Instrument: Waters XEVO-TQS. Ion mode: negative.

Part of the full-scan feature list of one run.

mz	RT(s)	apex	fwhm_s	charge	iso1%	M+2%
325.729	209	2.2e6	40	-	-	-
451.582	209	2.0e6	29	-	-	-
116.704	212	1.1e7	124	-	-	-
116.576	212	1.0e7	129	-	-	-
449.789	212	7.3e6	53	-	-	-
283.670	212	6.7e6	47	-	-	-
164.465	212	6.2e6	16	-	-	-
120.802	212	5.7e6	18	-	-	-
120.546	212	5.4e6	11	-	-	-
478.083	212	5.3e6	42	-	-	-
121.250	212	5.2e6	18	-	-	-
121.314	212	4.5e6	18	-	-	-
165.426	212	2.8e6	13	-	-	-
479.235	212	2.4e6	34	-	-	-
116.833	215	1.3e7	126	-	-	-
116.769	215	1.2e7	126	-	-	-
121.186	215	7.1e6	18	-	-	-
477.955	215	5.2e6	82	-	-	-
256.142	215	4.2e6	87	-	-	-
297.306	215	3.8e6	42	-	-	-
451.518	215	2.0e6	37	-	-	-
478.211	217	4.7e6	113	-	-	-
450.814	217	3.5e6	69	-	-	-
478.723	217	2.7e6	84	-	-	-
326.049	217	2.5e6	40	-	-	-
311.582	217	2.4e6	37	-	-	-
449.597	217	2.1e6	21	-	-	-
221.444	217	2.0e6	24	-	-	-
280.789	217	1.4e6	16	-	-	-
61.707	220	3.8e6	111	-	-	-
451.070	220	3.7e6	13	-	-	-
450.942	220	2.1e6	53	-	-	-
479.427	220	1.6e6	32	-	-	-
450.558	222	6.4e6	34	-	-	-
221.508	222	2.5e6	29	-	-	-
61.515	225	2.5e6	40	-	-	-
225.861	225	1.9e6	13	-	-	-
305.884	225	1.7e6	18	-	-	-
146.731	228	3.9e6	18	-	-	-
146.603	228	3.5e6	26	-	-	-
312.030	228	3.2e6	50	-	-	-
123.619	230	1.1e7	53	-	-	-
146.987	230	3.6e6	79	-	-	-
147.115	230	3.2e6	18	-	-	-
223.365	230	2.2e6	26	-	-	-
305.756	230	2.2e6	18	-	-	-
365.355	230	1.9e6	18	-	-	-
292.633	230	1.9e6	16	-	-	-
213.249	230	1.8e6	16	-	-	-
115.296	233	7.9e6	124	-	-	-
126.116	233	7.2e6	55	-	-	-
296.666	233	3.7e6	55	-	-	-
305.244	233	3.1e6	16	-	-	-
62.219	233	3.1e6	58	-	-	-
223.044	233	3.0e6	18	-	-	-
304.732	233	2.9e6	13	-	-	-
292.889	233	1.9e6	13	-	-	-
365.163	233	1.9e6	16	-	-	-
364.907	233	1.7e6	24	-	-	-
216.258	233	1.6e6	29	-	-	-
314.847	233	1.3e6	18	-	-	-
203.390	236	1.2e7	18	-	-	-
216.322	236	5.0e6	40	-	-	-
146.539	236	2.7e6	13	-	-	-
303.836	236	2.6e6	13	-	-	-
222.852	236	2.3e6	13	-	-	-
365.227	236	2.1e6	32	-	-	-
365.035	236	2.0e6	29	-	-	-
304.860	236	2.0e6	13	-	-	-
303.323	236	1.7e6	16	-	-	-
304.924	236	1.6e6	18	-	-	-
203.454	238	1.2e7	29	-	-	-
304.796	238	2.9e6	11	-	-	-
303.579	238	2.7e6	24	-	-	-
116.320	238	2.3e6	34	-	-	-
303.451	238	2.3e6	16	-	-	-
294.617	238	2.3e6	18	-	-	-
303.644	238	2.2e6	16	-	-	-
208.192	238	2.2e6	16	-	-	-
128.165	238	2.2e6	26	-	-	-
337.316	238	2.0e6	29	-	-	-
201.022	241	6.8e6	34	-	-	-
201.150	241	5.4e6	37	-	-	-
381.295	241	2.4e6	21	-	-	-
200.445	241	2.3e6	34	-	-	-
127.588	241	1.7e6	32	-	-	-
299.162	244	4.4e6	24	-	-	-
299.098	244	3.9e6	29	-	-	-
380.719	244	3.4e6	16	-	-	-
337.188	244	3.3e6	11	-	-	-
381.039	244	2.8e6	13	-	-	-
381.231	244	2.2e6	21	-	-	-
450.430	246	1.3e7	16	-	-	-
450.558	246	1.3e7	11	-	-	-
337.124	246	4.2e6	18	-	-	-
451.326	246	3.9e6	66	-	-	-
336.868	246	3.3e6	24	-	-	-
336.996	246	2.5e6	34	-	-	-
337.060	246	2.3e6	32	-	-	-
123.491	249	9.2e6	53	-	-	-
